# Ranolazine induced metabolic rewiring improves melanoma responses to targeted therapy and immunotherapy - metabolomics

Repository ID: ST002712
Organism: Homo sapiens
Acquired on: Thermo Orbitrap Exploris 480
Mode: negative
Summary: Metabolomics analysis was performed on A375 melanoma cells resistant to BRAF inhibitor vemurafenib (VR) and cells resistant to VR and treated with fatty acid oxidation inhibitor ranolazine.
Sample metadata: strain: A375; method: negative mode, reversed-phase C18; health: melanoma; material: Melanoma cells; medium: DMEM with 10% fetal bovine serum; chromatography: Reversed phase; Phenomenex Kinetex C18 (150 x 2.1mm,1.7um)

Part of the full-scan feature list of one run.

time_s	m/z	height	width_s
2	194.906	1.5e5	3
2	145.963	1.2e5	1
3	75.009	4.8e5	9
3	101.024	2.9e5	3
4	171.103	1.5e5	5
4	188.972	1.4e5	2
4	68.014	3.0e5	2
4	85.004	1.5e5	3
4	72.009	1.4e5	4
4	117.019	1.1e5	17
5	145.963	1.3e5	3
5	194.906	1.4e5	2
5	109.041	1.1e5	2
6	101.024	3.1e5	1
6	115.051	2.9e5	8
6	121.030	2.2e5	4
6	129.092	1.1e5	13
6	145.963	1.4e5	5
6	171.103	1.5e5	2
7	72.009	1.4e5	5
7	194.906	1.4e5	1
7	162.893	1.1e5	7
7	99.020	1.4e5	2
7	109.041	1.2e5	5
7	103.004	1.2e5	7
7	134.895	1.1e5	1
7	188.972	1.5e5	4
8	157.123	6.6e5	9
8	89.024	5.4e5	31
8	68.014	2.8e5	2
8	85.004	1.4e5	2
8	101.024	2.9e5	4
8	86.025	2.2e5	2
9	101.061	1.2e5	4
9	129.056	1.9e5	6
9	85.004	1.3e5	2
10	171.103	1.7e5	3
10	188.972	1.3e5	9
10	86.025	1.9e5	1
10	121.030	2.2e5	5
11	75.009	4.1e5	3
11	86.025	2.0e5	4
11	101.061	1.1e5	1
12	113.036	1.6e5	4
12	171.103	1.5e5	4
13	235.974	5.1e5	26
13	97.041	1.5e5	3
13	162.893	9.9e4	23
13	157.123	6.8e5	3
13	86.025	2.3e5	5
14	75.009	4.4e5	1
14	99.020	1.2e5	3
14	143.071	1.1e5	6
14	109.041	1.1e5	6
14	101.061	1.1e5	5
14	95.025	1.0e5	4
15	171.103	1.5e5	1
15	72.009	1.4e5	7
15	85.004	1.4e5	5
16	75.009	4.9e5	3
16	145.963	1.3e5	9
16	171.103	1.5e5	2
16	115.051	3.1e5	2
16	121.030	2.2e5	19
16	194.906	1.4e5	3
16	134.895	1.4e5	2
16	94.981	1.2e5	24
17	101.061	1.2e5	1
17	129.092	1.0e5	7
17	99.020	1.3e5	4
18	171.103	1.6e5	1
19	171.103	1.5e5	2
19	101.024	2.9e5	4
19	101.061	1.1e5	2
19	127.040	8.2e4	30
19	113.036	1.6e5	2
20	99.020	1.4e5	3
20	114.020	1.0e5	16
20	115.051	2.8e5	5
20	171.103	1.5e5	2
21	194.906	1.5e5	6
21	115.076	1.2e5	15
21	86.025	2.2e5	5
21	85.004	1.6e5	5
22	75.009	4.5e5	5
22	116.035	8.7e4	3
22	171.139	1.2e5	11
23	86.025	2.1e5	1
23	113.036	1.5e5	2
23	95.025	1.1e5	19
24	97.041	1.5e5	1
24	85.004	1.3e5	2
24	101.024	3.1e5	8
25	115.051	3.0e5	4
25	106.041	8.3e4	11
25	113.036	1.8e5	3
25	99.020	1.5e5	4
25	85.004	1.4e5	1
25	109.041	1.2e5	8
25	417.322	8.9e4	2
25	403.307	5.0e4	2
26	101.061	1.3e5	8
26	747.518	4.1e5	2
26	885.550	2.7e5	2
26	773.534	1.1e5	2
26	788.545	1.1e5	2
26	766.540	8.1e4	2
26	722.514	6.9e4	2
26	775.551	6.0e4	2
26	883.534	5.8e4	2
26	786.529	5.7e4	2
26	760.513	5.1e4	2
26	75.009	4.9e5	4
26	764.524	5.4e4	1
26	157.123	6.7e5	3
26	68.014	2.7e5	8
26	86.025	2.2e5	5
27	194.906	1.5e5	5
27	115.051	2.9e5	4
27	171.103	1.6e5	8
29	157.123	6.7e5	1
29	75.009	4.5e5	2
29	113.036	1.5e5	3
31	78.959	1.9e5	1
31	115.051	3.0e5	3
31	194.906	2.0e5	4
31	96.970	1.5e5	16
31	504.943	2.4e5	3
31	342.044	1.4e5	2
31	216.854	1.3e5	2
32	419.988	2.9e5	1
32	240.051	9.1e4	4
32	561.908	7.1e4	3
32	68.014	2.6e5	5
32	101.061	1.5e5	8
32	527.971	1.3e5	3
32	601.009	6.8e4	2
32	438.914	6.6e4	2
32	622.927	6.3e4	4
32	113.024	2.3e5	4
32	113.036	1.9e5	7
32	175.025	1.6e5	4
32	488.045	1.6e5	2
32	208.974	1.1e5	4
32	92.025	9.6e4	20
32	418.030	9.1e4	4
32	621.929	8.0e4	3
32	599.900	7.5e4	3
32	372.948	5.7e4	2
32	251.962	5.2e4	4
32	660.059	5.1e4	2
33	506.055	5.1e5	2
33	289.010	4.4e5	4
33	280.949	4.0e5	4
33	269.436	3.9e5	4
33	596.087	2.6e5	2
33	86.025	2.3e5	6
33	143.108	2.0e5	29
33	171.103	1.7e5	7
33	157.087	1.5e5	33
33	159.528	1.4e5	3
33	74.025	3.8e5	34
33	360.971	3.0e5	3
33	72.009	1.7e5	18
33	418.955	1.1e5	3
33	678.985	9.9e4	3
33	330.937	8.3e4	2
33	562.906	8.1e4	3
33	390.981	5.6e4	2
33	539.879	4.9e4	3
33	296.999	5.2e5	2
33	403.998	4.2e5	4
33	443.000	3.4e5	4
33	388.945	2.1e5	4
33	353.004	1.3e5	3
33	282.917	1.3e5	2
33	143.071	1.2e5	21
33	758.986	1.2e5	3
33	636.996	8.5e4	2
33	307.959	8.4e4	3
33	360.016	5.9e4	3
33	184.955	5.8e4	2
33	267.901	5.1e4	2
33	248.935	5.0e4	2
33	232.940	4.9e4	2
33	331.935	4.9e4	2
33	615.013	5.7e5	3
33	266.900	4.8e5	3
33	268.937	4.4e5	4
33	377.013	4.2e5	3
33	101.024	3.6e5	6
33	285.911	2.3e5	2
33	206.968	1.9e5	2
33	305.069	1.8e5	3
33	268.445	1.6e5	3
33	303.083	1.5e5	5
33	467.044	1.3e5	2
33	359.002	1.3e5	2
33	465.982	1.1e5	4
33	173.046	1.1e5	14
33	319.007	9.7e4	3
33	216.051	9.0e4	4
33	406.949	8.2e4	2
33	598.902	8.1e4	4
33	792.067	6.6e4	2
33	645.024	6.2e4	2
33	553.047	5.5e4	2
34	183.996	3.8e5	4
34	613.140	2.8e5	4
34	121.030	2.4e5	4
34	628.056	2.2e5	2
34	240.977	1.2e5	4
34	427.005	1.2e5	3
34	310.531	1.1e5	4
34	882.099	1.1e5	2
34	573.024	1.0e5	2
34	246.939	1.0e5	2
34	334.958	9.7e4	2
34	158.127	9.6e4	25
34	292.945	7.3e4	2
34	308.956	7.1e4	2
34	286.910	6.2e4	2
34	256.972	5.8e4	2
34	176.926	5.3e4	1
34	432.971	5.2e4	3
34	402.011	6.7e5	3
34	308.978	4.4e5	5
34	288.448	4.2e5	3
34	129.056	2.1e5	8
34	742.068	2.1e5	4
34	273.002	2.0e5	5
34	306.961	1.5e5	4
34	577.903	1.0e5	4
34	176.936	8.4e4	1
34	68.754	7.9e4	2
34	782.014	6.6e4	3
34	498.935	6.5e4	2
34	532.962	6.2e4	3
34	202.950	6.0e4	2
34	252.490	5.9e4	2
34	494.047	5.8e4	2
34	196.895	6.3e5	1
34	280.450	5.2e5	4
34	67.342	3.6e5	4
34	159.985	2.7e5	3
34	524.982	2.2e5	3
34	268.916	2.2e5	2
34	171.139	1.7e5	12
34	264.942	1.5e5	3
34	115.076	1.5e5	13
34	611.145	1.2e5	3
34	336.973	1.1e5	4
34	134.047	6.5e4	4
34	480.982	6.4e4	3
34	67.453	6.3e4	2
34	174.947	2.8e5	4
34	415.005	2.4e5	3
34	210.029	2.3e5	3
34	394.976	2.2e5	1
34	505.037	2.2e5	2
34	535.047	1.8e5	3
34	484.966	1.5e5	5
34	129.092	1.4e5	14
34	199.001	1.3e5	5
34	266.958	1.1e5	2
34	213.908	8.9e4	1
34	458.948	8.7e4	2
34	82.030	7.7e4	1
34	614.143	7.2e4	2
34	229.047	6.4e4	2
35	445.016	4.1e5	3
35	580.938	2.1e5	3
35	492.953	1.5e5	1
35	178.973	1.2e5	1
35	418.039	1.1e5	2
35	344.916	1.1e5	2
35	556.925	8.4e4	2
35	91.030	8.3e4	4
35	356.991	5.8e4	2
35	109.041	1.8e5	10
35	500.972	1.4e5	3
35	303.536	1.3e5	3
35	313.079	8.8e4	2
35	599.019	7.6e4	1
35	268.944	5.3e4	1
35	380.939	4.6e5	2
35	281.448	1.8e5	5
35	701.943	1.7e5	2
36	470.971	5.9e5	3
36	354.984	5.5e5	4
36	194.937	4.4e5	2
36	128.035	3.3e5	2
36	230.991	3.2e5	2
36	534.943	3.1e5	2
36	99.020	2.2e5	8
36	704.052	2.2e5	3
36	308.005	1.3e5	2
36	329.938	1.1e5	1
36	247.057	9.6e4	4
36	603.966	3.9e5	3
36	568.948	1.9e5	3
36	381.044	1.7e5	2
36	236.957	1.4e5	2
36	632.920	1.3e5	2
36	290.036	1.0e5	2
36	125.036	8.5e4	3
36	156.925	7.4e4	1
36	264.952	3.9e5	3
36	257.007	2.1e5	5
36	399.010	1.0e5	3
36	114.020	1.9e5	4
36	374.999	1.5e5	3
36	137.892	1.1e5	3
36	319.044	8.9e4	2
37	424.966	5.4e5	3
37	684.831	4.5e5	2
37	454.976	4.2e5	2
37	387.010	3.4e5	3
37	195.951	2.9e5	2
37	545.795	2.0e5	2
37	188.056	2.0e5	3
37	178.884	1.7e5	2
37	831.885	1.5e5	1
37	522.943	1.1e5	1
37	364.944	6.6e5	3
37	608.837	3.6e5	2
37	230.015	3.3e5	3
37	211.001	3.0e5	4
37	85.004	2.5e5	2
37	392.905	2.1e5	2
37	138.980	1.7e5	2
37	359.015	1.7e5	1
37	512.823	1.6e5	2
37	197.895	1.6e5	4
37	88.988	2.8e5	2
37	230.007	5.6e5	2
38	80.975	6.3e5	4
38	102.056	5.3e5	2
38	287.841	3.2e5	3
38	286.843	3.1e5	2
38	261.038	2.9e5	3
38	475.990	2.3e5	1
38	706.814	2.2e5	2
38	142.975	2.2e5	3
38	399.095	1.8e5	2
38	225.841	5.2e5	1
38	164.839	4.1e5	1
38	73.030	3.7e5	1
38	82.972	3.4e5	3
38	80.963	1.9e5	2
38	253.010	6.4e5	1
39	167.834	5.8e5	1
39	104.035	4.9e5	2
39	166.835	4.6e5	1
39	108.902	6.5e5	1
39	145.062	4.7e5	2
39	690.519	4.2e5	1
39	466.880	6.2e5	1
39	312.903	5.9e5	1
39	394.906	4.9e5	1
39	228.903	4.4e5	1
39	260.910	3.8e5	1
39	342.931	3.2e5	1
39	176.010	2.7e5	1
39	328.916	2.1e5	1
40	340.916	5.7e5	1
40	246.960	5.6e5	2
40	392.909	5.4e5	1
40	586.944	5.1e5	2
40	200.973	5.1e5	1
40	666.950	5.0e5	2
40	572.928	4.8e5	1
40	556.915	4.7e5	1
40	254.926	4.4e5	2
40	408.904	4.4e5	1
40	118.051	4.4e5	1
40	336.948	4.3e5	2
40	638.918	3.4e5	1
40	734.937	3.4e5	2
40	558.912	3.4e5	1
40	98.025	3.2e5	2
40	460.959	3.0e5	4
40	254.944	3.0e5	1
40	200.955	2.8e5	2
40	644.902	2.7e5	1
40	186.957	2.5e5	1
40	124.007	2.4e5	1
40	566.944	2.3e5	4
40	490.907	2.3e5	1
40	227.065	2.3e5	1
40	640.915	2.0e5	2
40	712.889	2.0e5	1
40	446.964	6.5e5	5
40	432.948	5.8e5	4
40	219.045	5.4e5	1
40	71.014	5.2e5	2
40	610.988	5.0e5	4
40	652.934	4.8e5	2
40	654.931	4.7e5	1
40	88.040	4.7e5	2
